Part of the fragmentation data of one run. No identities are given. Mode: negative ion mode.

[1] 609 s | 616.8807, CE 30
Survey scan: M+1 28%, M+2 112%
strong (>30%): 100.932 115.920 388.181 537.749 316.172 287.181 233.857 571.489 170.950 322.088 243.309

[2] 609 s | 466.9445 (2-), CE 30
strong (>30%): 210.199 210.213 302.598 423.423
medium (5-30%): 210.191 437.439 69.000 68.613 127.387 209.362 64.781 146.763 200.859 66.661 76.608 120.986

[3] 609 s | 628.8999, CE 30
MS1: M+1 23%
strong (>30%): 115.920 158.975 69.066 100.933 276.155 460.123 178.077 550.363 160.997 82.897

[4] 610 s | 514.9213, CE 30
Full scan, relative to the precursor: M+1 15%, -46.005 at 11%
strong (>30%): 174.956 390.101 61.021 431.275 148.102

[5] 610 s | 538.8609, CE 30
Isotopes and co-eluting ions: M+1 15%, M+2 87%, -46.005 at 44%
strong (>30%): 220.116 455.704 508.239 127.982 228.272 209.238 57.027

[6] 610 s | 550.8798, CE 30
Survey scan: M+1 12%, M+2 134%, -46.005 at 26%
strong (>30%): 211.925
medium (5-30%): 211.912 211.935 100.932 69.024 211.907 469.386 88.081 76.993 514.395 507.227 392.479

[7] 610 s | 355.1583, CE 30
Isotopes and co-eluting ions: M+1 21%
strong (>30%): 355.158 116.928
medium (5-30%): 99.925 169.894 115.920 100.932 54.930 353.283

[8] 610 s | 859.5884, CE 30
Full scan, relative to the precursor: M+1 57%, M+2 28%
strong (>30%): 115.920 158.975 100.933 213.074
medium (5-30%): 279.233 241.013 181.806 300.782 214.012 354.294 405.172 101.853 740.271 207.807 525.626 209.873

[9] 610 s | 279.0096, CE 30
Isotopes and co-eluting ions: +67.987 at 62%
strong (>30%): 128.009
medium (5-30%): 232.926 162.124 230.939
weak (<5%): 164.927

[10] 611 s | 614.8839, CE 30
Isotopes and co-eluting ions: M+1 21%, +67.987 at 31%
strong (>30%): 162.140 575.373 100.932 309.941 496.860 475.738 132.849 115.920 119.940 160.166 203.049 178.042

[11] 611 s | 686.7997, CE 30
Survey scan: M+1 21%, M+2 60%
strong (>30%): 115.920 100.932 158.974 283.247 262.022 202.106 620.438 383.927 65.940 103.093 84.929

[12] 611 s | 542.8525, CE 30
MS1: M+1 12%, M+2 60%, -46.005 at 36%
strong (>30%): 211.129
medium (5-30%): 211.118 485.797 162.825

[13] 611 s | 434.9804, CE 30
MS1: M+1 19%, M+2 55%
strong (>30%): 294.334 221.216 62.894 321.840 54.077 284.043 63.935 144.187 75.912

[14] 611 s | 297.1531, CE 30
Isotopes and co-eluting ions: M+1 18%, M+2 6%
strong (>30%): 297.153
weak (<5%): 162.137 58.900 287.686

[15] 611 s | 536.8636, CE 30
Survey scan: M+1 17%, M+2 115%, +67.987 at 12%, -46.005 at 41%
strong (>30%): 91.021 89.942 257.799 95.060 195.144 120.081 110.021 99.050 68.997

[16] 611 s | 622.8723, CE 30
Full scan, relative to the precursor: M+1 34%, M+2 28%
strong (>30%): 482.418 495.808 292.062 331.114 338.103 210.210 134.951 73.998 255.833 341.786 198.243 313.295 256.304

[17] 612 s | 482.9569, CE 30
strong (>30%): 210.269
medium (5-30%): 59.013 75.991 176.929 239.142 181.967 200.822 162.128 98.103

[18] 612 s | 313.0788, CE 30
strong (>30%): 91.021
medium (5-30%): 100.113 65.090

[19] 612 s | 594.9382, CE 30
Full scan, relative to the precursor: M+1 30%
strong (>30%): 130.035 138.102 247.971 76.937 130.041 111.871 161.043 79.870

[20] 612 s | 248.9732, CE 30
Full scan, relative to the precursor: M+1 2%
strong (>30%): 248.973
weak (<5%): 248.943 249.046 249.003

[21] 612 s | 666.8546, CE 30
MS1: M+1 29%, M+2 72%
strong (>30%): 115.920 100.933 158.975
medium (5-30%): 179.206 521.241 287.994 271.130 653.261 360.959 71.085 154.024 52.921 247.780

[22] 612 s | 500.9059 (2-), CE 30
strong (>30%): 302.604
medium (5-30%): 679.082 298.983 242.135 194.455 208.812 328.407 114.714 149.031 103.252 105.611 89.107 188.173

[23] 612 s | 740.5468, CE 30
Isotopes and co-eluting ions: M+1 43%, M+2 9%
strong (>30%): 288.293 279.233
medium (5-30%): 241.217 253.217 152.995 600.872 525.414 129.878 231.264 189.192 78.100 77.921 131.994

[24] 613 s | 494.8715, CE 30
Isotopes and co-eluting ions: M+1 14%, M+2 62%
strong (>30%): 59.013 204.826 172.129 223.183 52.048 140.052

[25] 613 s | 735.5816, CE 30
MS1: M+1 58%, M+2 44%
strong (>30%): 700.190 469.854 114.005 153.010 83.928 151.190 56.940

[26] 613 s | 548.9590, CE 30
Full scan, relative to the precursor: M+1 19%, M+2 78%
strong (>30%): 115.920 312.712 78.104 130.159

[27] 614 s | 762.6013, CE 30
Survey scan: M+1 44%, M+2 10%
strong (>30%): 61.987
medium (5-30%): 494.122 418.329 410.245 198.884 352.827 102.963 184.117

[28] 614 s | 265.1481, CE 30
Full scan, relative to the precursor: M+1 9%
strong (>30%): 265.148
medium (5-30%): 96.959 262.199 162.083 243.958

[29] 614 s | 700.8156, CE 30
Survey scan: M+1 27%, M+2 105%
strong (>30%): 210.757 115.920
medium (5-30%): 100.932 158.975 116.966 200.180 367.050 57.021 200.018 149.884

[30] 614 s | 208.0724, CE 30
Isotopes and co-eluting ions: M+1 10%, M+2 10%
strong (>30%): 166.061
medium (5-30%): 208.071 128.023 190.861 66.905

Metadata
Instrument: Thermo Q Exactive HF-X Orbitrap
Preparation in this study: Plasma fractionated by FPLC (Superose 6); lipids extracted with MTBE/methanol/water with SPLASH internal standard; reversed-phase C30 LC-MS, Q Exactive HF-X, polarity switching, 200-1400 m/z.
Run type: pooled QC
Method: reversed phase C30, polarity switching
Sample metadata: sec fraction: QC Pool; material: Blood (plasma); chromatography: Reversed phase; Thermo Accucore C30 (150 x 2.1 mm, 2.6 µm)
Project: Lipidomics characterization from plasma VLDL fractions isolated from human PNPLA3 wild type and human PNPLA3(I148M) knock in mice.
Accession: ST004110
